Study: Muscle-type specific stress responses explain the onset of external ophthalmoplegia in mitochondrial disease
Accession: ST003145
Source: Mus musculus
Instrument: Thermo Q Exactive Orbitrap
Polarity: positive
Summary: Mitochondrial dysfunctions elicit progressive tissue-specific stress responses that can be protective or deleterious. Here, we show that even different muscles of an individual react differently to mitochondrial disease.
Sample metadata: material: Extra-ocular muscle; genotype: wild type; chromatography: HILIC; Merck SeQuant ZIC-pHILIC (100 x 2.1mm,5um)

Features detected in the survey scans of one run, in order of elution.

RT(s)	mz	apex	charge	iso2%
705	349.083	2.2e5	-	-
705	215.103	1.7e5	-	-
705	195.006	1.3e5	-	-
705	395.115	1.3e5	-	-
705	349.095	1.2e5	-	-
706	232.129	1.4e6	1	-
706	61.040	6.7e5	-	-
706	158.161	5.9e5	-	-
706	139.050	1.5e5	-	-
706	57.070	1.2e5	-	-
707	338.076	4.7e5	-	-
707	260.135	3.0e5	-	-
707	158.100	1.3e5	-	-
708	132.102	6.1e5	-	-
708	247.129	2.4e5	-	-
708	198.076	1.1e5	-	-
710	490.073	1.7e6	1	-
710	58.065	6.9e5	-	-
710	261.120	2.1e5	-	-
710	233.042	1.6e5	-	-
710	221.077	1.4e5	-	-
710	156.138	1.3e5	-	-
710	125.038	1.2e5	-	-
710	601.054	1.1e5	-	-
711	324.059	1.5e6	1	-
711	365.105	1.1e6	1	-
711	248.053	8.3e5	-	-
711	159.151	3.2e5	-	-
711	512.055	2.3e5	-	-
711	172.072	1.9e5	-	-
711	85.065	1.1e5	-	-
712	213.016	8.6e5	-	-
712	140.143	3.0e5	-	-
712	278.125	1.6e5	-	-
712	158.206	1.4e5	-	-
713	158.148	6.6e5	-	-
713	283.045	2.6e5	-	-
713	257.153	2.2e5	-	-
713	346.041	1.8e5	-	-
713	123.117	1.7e5	-	-
